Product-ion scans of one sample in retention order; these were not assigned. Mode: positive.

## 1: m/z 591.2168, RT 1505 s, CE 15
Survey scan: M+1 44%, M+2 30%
mz,intensity
182.939,25
203.079,26
268.078,32
305.774,26
307.220,30
368.234,34
407.716,38
447.935,30
479.110,30
480.562,29
505.398,37
513.593,32
517.098,100
539.516,40
550.810,39
555.155,37
560.907,44
585.323,38

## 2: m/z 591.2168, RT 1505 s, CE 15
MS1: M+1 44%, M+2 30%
mz,intensity
88.111,40
145.052,30
315.014,37
357.878,84
361.116,30
367.745,30
394.798,33
423.736,53
508.207,45
512.474,56
515.219,33
528.495,49
536.863,33
539.077,59
565.703,37
578.317,41
591.213,100
591.223,41

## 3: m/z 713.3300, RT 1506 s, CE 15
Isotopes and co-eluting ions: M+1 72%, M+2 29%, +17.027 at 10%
mz,intensity
155.922,7
205.881,10
218.127,12
239.005,100
240.003,21
240.010,12
241.001,23
313.021,62
314.024,22
315.015,9
315.036,17
355.067,41
356.067,16
357.079,15
358.083,9
391.061,7
417.006,9
591.728,18

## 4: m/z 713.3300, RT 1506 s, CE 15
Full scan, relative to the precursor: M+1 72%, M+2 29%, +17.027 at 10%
mz,intensity
224.985,9
239.005,100
240.006,18
241.000,12
313.020,32
314.017,12
315.014,9
315.032,24
315.037,13
353.051,20
355.067,60
356.068,25
357.064,10
358.084,12
431.102,9
475.162,11
476.155,11
593.240,12

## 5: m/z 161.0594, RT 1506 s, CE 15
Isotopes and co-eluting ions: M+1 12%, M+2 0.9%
mz,intensity
54.227,49
70.108,100
76.460,53
118.042,64
134.069,65

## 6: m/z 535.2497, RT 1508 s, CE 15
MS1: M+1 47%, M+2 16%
mz,intensity
179.001,100
180.001,17
180.996,5
181.000,5
192.980,10
194.993,10
194.998,10
239.001,3
253.016,63
254.017,12
255.032,88
256.034,29
257.028,9
281.048,3
295.061,4
297.078,25
298.077,8
299.076,6

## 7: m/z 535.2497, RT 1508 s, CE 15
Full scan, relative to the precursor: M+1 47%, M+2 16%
mz,intensity
179.001,76
179.997,3
180.003,10
181.000,4
192.980,8
194.996,7
197.009,2
253.017,53
254.018,11
255.032,100
256.035,27
257.033,5
297.079,18
298.080,8
350.247,2
373.110,4
374.112,2
415.158,5

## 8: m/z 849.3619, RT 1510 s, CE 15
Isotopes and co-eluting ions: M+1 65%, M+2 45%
mz,intensity
59.025,45
102.096,38
125.164,47
227.949,47
317.128,46
356.071,63
562.196,41
571.125,49
611.089,45
648.876,46
693.927,49
749.373,68
785.539,42
800.946,65
819.918,40
821.059,41
829.255,100
829.267,42

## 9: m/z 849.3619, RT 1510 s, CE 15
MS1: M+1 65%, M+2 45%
mz,intensity
71.985,50
110.847,100
145.046,45
197.080,38
333.869,46
373.447,41
415.666,58
443.795,45
459.058,53
573.329,47
574.702,42
595.087,66
601.280,74
626.655,68
667.314,70
742.088,45
809.849,38
825.630,41

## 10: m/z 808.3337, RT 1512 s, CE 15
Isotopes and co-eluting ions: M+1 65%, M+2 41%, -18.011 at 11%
mz,intensity
223.093,24
298.970,24
372.986,25
375.000,73
376.008,19
377.000,20
413.016,27
415.032,100
417.039,26
451.031,34
533.111,29
653.204,73
654.207,46
655.200,25
773.297,19
773.312,31
774.304,40
775.292,34

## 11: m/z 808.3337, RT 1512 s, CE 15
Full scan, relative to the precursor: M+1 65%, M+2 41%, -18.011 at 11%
mz,intensity
197.076,18
223.095,37
265.139,24
374.999,100
376.003,31
377.004,24
413.013,20
413.022,24
415.027,39
415.034,32
451.037,33
535.465,19
611.161,20
653.203,97
654.203,79
655.198,32
773.293,64
774.305,41

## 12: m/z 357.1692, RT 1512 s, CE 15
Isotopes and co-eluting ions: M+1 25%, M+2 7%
mz,intensity
71.996,22
91.054,39
160.026,29
162.050,20
183.145,21
209.161,47
243.179,21
244.157,28
245.126,24
253.064,32
258.757,24
268.301,100
289.345,25
298.182,33
301.699,41
319.808,24
328.985,22
334.844,24

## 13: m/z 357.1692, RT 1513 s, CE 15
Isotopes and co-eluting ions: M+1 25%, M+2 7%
mz,intensity
51.898,76
85.043,27
91.053,59
175.903,33
229.161,98
245.088,55
268.297,80
268.312,45
269.304,45
269.978,49
315.730,33
316.934,47
323.815,41
330.317,29
341.139,100
345.003,51

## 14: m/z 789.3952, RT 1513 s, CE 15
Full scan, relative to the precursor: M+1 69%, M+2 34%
mz,intensity
161.080,41
298.967,56
321.117,43
371.196,65
375.001,100
415.032,87
417.046,43
453.289,43
493.089,41
495.073,56
528.886,62
597.749,100
601.910,41
608.389,49
653.220,66
687.967,44
711.892,46
719.001,40

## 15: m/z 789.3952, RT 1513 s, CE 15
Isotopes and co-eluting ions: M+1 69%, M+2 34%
mz,intensity
117.089,18
177.105,17
336.237,22
372.992,18
375.001,100
375.409,26
413.024,17
414.025,22
417.050,19
472.378,17
492.066,25
511.672,16
538.580,19
579.051,17
653.189,25
653.212,44
654.202,19
771.576,54

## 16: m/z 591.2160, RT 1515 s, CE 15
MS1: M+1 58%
mz,intensity
120.104,84
160.116,59
163.841,54
168.161,74
171.179,87
202.076,100
229.840,63
314.028,54
350.821,79
358.917,64
375.449,59
459.110,61
535.945,80
551.116,74
561.103,76
579.875,77
585.909,51
586.874,54

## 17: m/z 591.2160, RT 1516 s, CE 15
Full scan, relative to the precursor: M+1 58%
mz,intensity
104.075,30
145.047,15
159.996,20
205.171,16
224.955,18
298.184,18
311.680,23
333.918,20
335.913,28
373.415,16
385.019,18
403.910,26
416.146,33
455.198,18
533.056,31
549.377,18
587.053,17
591.220,100

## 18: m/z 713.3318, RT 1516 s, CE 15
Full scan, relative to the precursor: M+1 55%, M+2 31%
mz,intensity
239.004,100
240.000,37
240.007,13
313.016,29
313.024,26
315.019,13
315.040,12
315.978,9
327.040,11
353.050,21
355.065,50
356.068,17
357.085,42
358.080,12
428.991,9
473.142,11
475.163,20
476.161,11

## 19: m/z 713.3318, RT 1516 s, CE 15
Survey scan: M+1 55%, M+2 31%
mz,intensity
239.004,100
240.002,14
252.983,14
297.999,8
313.019,24
314.019,8
315.015,18
315.031,14
315.038,7
345.065,6
355.065,57
356.067,18
357.087,12
358.080,14
444.068,8
475.153,10
541.675,7
593.234,7

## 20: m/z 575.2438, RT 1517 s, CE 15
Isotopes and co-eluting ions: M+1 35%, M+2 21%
mz,intensity
78.871,5
114.914,5
158.933,7
160.061,4
161.800,5
178.925,8
333.241,4
342.329,5
348.932,4
360.158,7
380.441,9
419.241,4
483.740,5
487.348,6
504.991,4
546.990,4
557.164,5
575.244,100

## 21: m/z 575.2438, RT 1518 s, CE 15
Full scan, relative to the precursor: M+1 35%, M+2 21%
mz,intensity
119.856,5
196.991,10
255.010,4
255.028,6
285.243,6
309.127,11
309.251,4
353.288,10
415.001,6
451.996,9
552.737,12
560.694,6
569.834,8
575.242,100

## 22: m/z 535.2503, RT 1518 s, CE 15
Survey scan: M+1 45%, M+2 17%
mz,intensity
179.001,100
180.003,12
180.998,8
192.980,10
194.996,12
195.997,4
253.017,66
254.019,23
255.032,83
256.033,30
257.032,10
258.025,3
271.027,5
281.049,4
295.066,8
297.077,14
298.084,7
415.161,4

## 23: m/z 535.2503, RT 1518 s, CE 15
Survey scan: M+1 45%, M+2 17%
mz,intensity
176.985,3
179.001,94
180.000,21
180.997,10
192.979,6
193.982,7
194.996,7
232.916,2
253.016,59
254.018,15
255.032,100
256.034,17
257.031,10
271.027,5
297.079,20
298.076,3
306.157,3
315.032,3

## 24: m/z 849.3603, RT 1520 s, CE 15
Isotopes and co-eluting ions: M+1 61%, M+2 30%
mz,intensity
89.059,34
123.833,36
224.098,38
245.301,62
263.714,100
265.939,35
319.710,35
344.836,46
372.215,36
477.769,44
511.494,37
513.488,53
605.763,44
743.837,49
764.734,47
778.520,42
842.978,41
845.938,37

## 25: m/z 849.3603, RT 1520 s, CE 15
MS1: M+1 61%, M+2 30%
mz,intensity
323.878,49
338.763,61
342.046,82
399.978,75
414.412,74
415.956,54
436.975,51
474.992,51
505.654,54
595.963,61
608.568,56
704.668,100
720.437,75
758.639,81
785.480,56
797.442,77
811.291,82
838.862,88

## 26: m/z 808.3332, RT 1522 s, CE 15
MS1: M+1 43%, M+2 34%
mz,intensity
161.078,47
223.093,72
372.985,35
374.995,33
375.005,61
376.005,40
377.003,58
413.017,100
415.013,29
415.028,52
415.035,72
417.033,45
653.196,38
653.208,31
654.204,44
773.296,81
774.295,66
775.294,31

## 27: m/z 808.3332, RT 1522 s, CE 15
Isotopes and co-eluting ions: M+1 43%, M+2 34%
mz,intensity
135.063,24
223.095,23
375.002,100
376.001,31
413.017,58
415.034,49
417.036,24
451.030,40
492.068,23
493.077,56
495.079,24
533.108,43
653.195,47
653.209,56
654.209,59
773.292,33
773.309,29
774.297,29

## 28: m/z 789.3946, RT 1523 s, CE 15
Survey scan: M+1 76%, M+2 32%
mz,intensity
72.882,49
85.102,61
121.046,56
185.842,69
267.991,34
319.210,34
462.556,54
510.578,76
543.272,37
586.408,58
605.998,52
632.071,37
650.126,55
653.202,38
660.869,100
666.744,39
766.078,37
774.290,66

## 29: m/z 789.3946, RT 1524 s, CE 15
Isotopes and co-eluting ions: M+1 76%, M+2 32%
mz,intensity
121.046,86
135.061,86
163.092,50
223.095,68
372.982,61
390.997,58
413.018,100
415.030,68
415.779,53
416.055,56
447.967,66
494.085,71
522.875,77
533.106,73
653.210,56
773.290,79
773.581,48
785.142,97

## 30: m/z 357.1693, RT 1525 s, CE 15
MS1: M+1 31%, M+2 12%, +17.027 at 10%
mz,intensity
91.053,40
157.131,9
179.033,16
194.959,14
211.992,30
212.052,28
225.192,10
241.940,9
260.971,18
265.200,9
268.299,100
268.976,9
269.304,11
275.288,9
318.877,9
324.873,9
326.961,10
328.943,15

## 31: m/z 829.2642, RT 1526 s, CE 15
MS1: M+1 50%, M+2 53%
mz,intensity
393.440,10
414.981,8
418.037,6
489.512,8
537.129,6
548.674,5
560.999,5
579.279,5
579.763,6
585.595,9
606.557,6
665.802,6
695.146,6
708.849,5
763.312,11
770.302,9
772.346,5
829.261,100

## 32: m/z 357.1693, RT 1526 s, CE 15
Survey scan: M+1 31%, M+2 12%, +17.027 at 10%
mz,intensity
91.055,22
163.078,11
192.979,27
194.959,10
194.987,20
195.955,19
203.180,15
207.033,19
229.781,35
237.955,10
244.066,14
268.272,14
268.301,100
269.304,27
274.906,24
298.933,16
314.945,16
331.958,14

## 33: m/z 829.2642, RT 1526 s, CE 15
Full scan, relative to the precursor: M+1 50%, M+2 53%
mz,intensity
177.112,20
201.100,10
300.967,8
309.126,5
349.152,6
374.998,10
454.038,6
555.381,6
557.263,7
562.164,6
625.917,8
665.638,7
736.138,8
800.761,6
807.010,6
811.698,7
814.688,6
829.261,100

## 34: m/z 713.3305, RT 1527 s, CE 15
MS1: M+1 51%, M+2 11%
mz,intensity
239.004,100
240.004,37
240.997,14
313.013,17
313.019,45
314.014,25
315.035,27
317.031,11
331.030,11
355.061,13
355.069,21
357.081,21
358.081,12
475.161,24
476.166,18
575.433,12
577.627,11
602.962,11

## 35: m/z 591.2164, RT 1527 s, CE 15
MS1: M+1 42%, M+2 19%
mz,intensity
145.088,29
179.003,25
238.812,25
300.899,33
354.224,23
363.208,46
372.373,29
391.292,27
412.843,29
421.162,24
454.938,33
463.141,23
475.360,33
502.557,38
515.803,23
527.403,28
574.361,26
591.224,100

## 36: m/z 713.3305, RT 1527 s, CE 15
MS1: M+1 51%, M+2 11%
mz,intensity
239.004,100
240.004,22
241.002,21
254.997,8
313.019,57
314.021,20
315.021,11
315.031,23
353.047,19
353.053,11
355.070,36
356.069,24
357.064,24
357.078,6
475.159,21
476.160,8
683.336,8
706.991,8

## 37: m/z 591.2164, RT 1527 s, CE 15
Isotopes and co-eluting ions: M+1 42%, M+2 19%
mz,intensity
164.986,22
259.205,25
299.033,20
310.989,25
314.997,22
399.304,49
417.859,30
432.236,24
462.335,18
505.172,25
568.914,42
572.431,88
573.305,24
583.669,46
591.210,100
591.224,91

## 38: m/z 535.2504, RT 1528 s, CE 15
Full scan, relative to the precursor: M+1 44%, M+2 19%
mz,intensity
84.011,4
179.001,100
180.000,14
180.005,6
180.996,9
194.995,13
253.017,64
254.016,12
254.023,4
255.032,95
256.033,22
257.029,14
273.043,4
297.078,20
298.079,7
299.079,4
415.154,4
490.428,3

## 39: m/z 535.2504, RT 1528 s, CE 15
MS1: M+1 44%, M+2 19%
mz,intensity
179.001,87
179.996,6
180.003,10
180.999,8
192.978,9
194.993,8
194.998,8
253.017,70
254.016,7
254.025,6
255.032,100
256.034,28
257.028,7
271.025,4
273.038,5
297.078,20
298.079,6
415.150,4

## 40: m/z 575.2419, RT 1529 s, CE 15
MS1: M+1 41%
mz,intensity
68.096,12
89.875,21
102.899,10
174.015,8
222.054,7
247.044,8
311.070,6
317.370,7
349.195,9
414.973,20
458.295,7
478.190,8
488.241,6
518.592,8
563.767,7
564.256,10
564.851,17
575.242,100

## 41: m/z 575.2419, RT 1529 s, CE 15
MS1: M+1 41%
mz,intensity
193.017,12
349.948,12
380.933,8
391.258,7
436.194,10
437.354,9
460.478,8
464.454,7
466.728,8
471.732,7
489.389,8
505.216,8
512.224,31
529.474,22
538.372,8
561.744,10
570.716,9
575.244,100

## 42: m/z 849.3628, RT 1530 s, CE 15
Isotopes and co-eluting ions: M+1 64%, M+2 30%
mz,intensity
58.042,67
177.125,38
355.074,37
479.740,100
547.040,40
550.637,37
551.031,66
552.112,64
574.841,37
584.596,47
587.023,48
661.036,75
661.301,52
677.706,58
696.059,36
703.369,36
810.339,40
833.270,49

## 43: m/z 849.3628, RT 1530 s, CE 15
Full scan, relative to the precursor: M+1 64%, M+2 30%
mz,intensity
121.045,51
321.726,68
354.430,36
355.074,36
434.967,40
451.908,52
518.659,60
551.026,41
557.113,100
571.532,36
596.087,48
597.110,44
680.227,53
681.874,35
764.290,37
808.582,33
829.913,35
833.282,53

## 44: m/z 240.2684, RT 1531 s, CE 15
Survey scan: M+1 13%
mz,intensity
52.061,18
89.066,17
127.095,23
153.056,20
161.995,17
174.807,14
178.962,13
179.979,17
182.945,15
183.150,13
187.169,16
191.004,15
192.983,62
193.983,15
194.979,16
200.798,12
227.194,12
240.268,100

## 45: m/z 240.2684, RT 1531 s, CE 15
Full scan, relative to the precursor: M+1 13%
mz,intensity
68.043,17
98.975,12
109.089,16
167.030,13
173.832,9
180.945,19
192.979,47
193.184,10
193.978,37
195.001,11
208.976,15
226.986,19
240.266,100

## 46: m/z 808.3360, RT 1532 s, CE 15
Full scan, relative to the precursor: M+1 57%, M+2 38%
mz,intensity
265.140,36
298.974,20
375.000,100
376.006,46
412.979,24
413.018,44
415.025,28
415.033,68
416.036,23
417.025,18
451.035,46
533.115,27
653.207,96
654.204,41
655.200,23
773.304,34
774.303,42
775.299,39

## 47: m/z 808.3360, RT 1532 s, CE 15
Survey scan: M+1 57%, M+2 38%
mz,intensity
161.079,33
375.002,100
375.997,27
376.007,30
377.000,20
413.021,34
414.018,25
415.031,53
533.115,23
611.157,27
653.203,68
654.207,27
654.221,25
655.200,32
655.213,16
773.296,32
774.306,50
775.301,18

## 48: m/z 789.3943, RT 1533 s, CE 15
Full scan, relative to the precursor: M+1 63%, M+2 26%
mz,intensity
76.008,63
188.031,83
252.268,44
298.969,40
375.001,42
402.668,50
415.031,80
415.044,48
417.036,54
451.035,44
520.065,63
535.126,46
637.875,73
653.208,100
673.544,59
709.847,41
764.867,42
775.881,85

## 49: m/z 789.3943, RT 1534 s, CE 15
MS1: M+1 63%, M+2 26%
mz,intensity
109.141,27
135.063,100
145.047,34
220.180,39
222.084,26
309.719,53
314.964,23
328.752,54
375.003,51
376.002,33
416.041,24
475.146,23
590.116,33
608.051,40
614.604,37
643.950,34
717.513,27
753.561,24

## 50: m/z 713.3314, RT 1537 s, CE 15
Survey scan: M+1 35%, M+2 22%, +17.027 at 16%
mz,intensity
194.939,5
237.984,6
239.004,100
240.006,19
241.000,15
281.851,7
313.020,21
315.030,6
355.065,29
355.195,6
356.071,7
357.084,23
358.077,10
358.091,9
416.134,7
566.666,6
629.898,6
664.953,5

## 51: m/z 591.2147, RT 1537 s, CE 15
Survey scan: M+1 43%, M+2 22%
mz,intensity
126.167,88
156.867,97
205.026,79
258.224,94
312.989,64
389.919,79
390.053,97
415.828,76
451.553,100
467.294,97
479.084,79
483.124,76
504.360,79
527.255,73
536.157,70
541.392,64
547.568,73
587.624,91

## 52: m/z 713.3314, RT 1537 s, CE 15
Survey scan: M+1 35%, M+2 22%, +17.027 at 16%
mz,intensity
239.003,100
240.003,16
242.006,8
252.984,13
313.023,59
313.960,8
314.019,33
315.036,18
316.036,11
316.866,8
354.057,11
355.066,55
356.064,17
357.065,13
357.079,14
357.087,13
358.078,14
358.086,8

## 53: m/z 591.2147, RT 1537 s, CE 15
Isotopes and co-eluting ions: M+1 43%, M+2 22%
mz,intensity
53.003,17
119.135,21
137.031,30
178.998,16
238.965,21
280.025,12
330.098,14
366.146,17
425.847,17
440.904,16
486.241,13
500.064,36
532.309,17
565.559,17
591.216,100

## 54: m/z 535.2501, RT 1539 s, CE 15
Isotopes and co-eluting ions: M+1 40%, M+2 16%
mz,intensity
175.194,4
179.001,100
179.996,5
180.003,12
180.998,16
192.980,7
194.996,18
210.989,3
253.016,79
254.018,24
255.032,96
256.032,30
256.040,6
257.028,5
281.048,4
295.058,3
297.077,24
298.076,6

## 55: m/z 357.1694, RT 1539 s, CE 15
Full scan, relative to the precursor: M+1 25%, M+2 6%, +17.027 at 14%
mz,intensity
91.054,28
121.012,2
268.299,100
268.793,2
269.299,12
269.306,3
276.962,3
323.728,3
335.372,4

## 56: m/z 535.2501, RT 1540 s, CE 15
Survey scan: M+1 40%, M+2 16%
mz,intensity
179.001,81
180.003,17
180.997,4
192.981,6
194.995,9
239.000,3
253.016,51
254.018,11
255.032,100
256.031,13
256.036,12
257.024,3
257.031,9
271.025,5
297.079,21
298.078,3
315.094,3
417.151,3

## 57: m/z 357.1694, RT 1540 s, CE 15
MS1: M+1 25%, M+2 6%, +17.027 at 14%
mz,intensity
91.054,40
268.298,100
269.300,10
312.950,4
335.004,2
338.654,2

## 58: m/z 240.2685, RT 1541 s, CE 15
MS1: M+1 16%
mz,intensity
52.974,13
62.967,7
98.991,9
113.938,11
123.012,9
143.081,9
149.131,6
161.993,9
162.111,9
166.050,7
171.137,7
171.969,7
182.093,7
182.961,7
192.982,11
207.071,6
226.249,7
240.271,100

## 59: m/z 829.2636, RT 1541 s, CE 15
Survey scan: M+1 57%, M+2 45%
mz,intensity
165.891,11
221.136,11
237.912,13
434.274,10
532.764,13
535.131,13
562.045,11
564.655,12
587.112,11
610.941,37
617.240,12
687.580,11
719.311,13
734.349,12
767.254,11
781.486,11
783.989,11
829.271,100

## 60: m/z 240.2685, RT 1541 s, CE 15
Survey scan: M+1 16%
mz,intensity
54.895,3
104.984,4
114.917,6
143.100,10
162.933,3
164.948,6
178.961,4
180.945,4
192.980,26
192.995,4
194.959,6
194.994,3
196.953,3
196.978,4
208.976,4
209.851,5
210.993,3
240.269,100

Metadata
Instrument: Waters SYNAPT G2-S
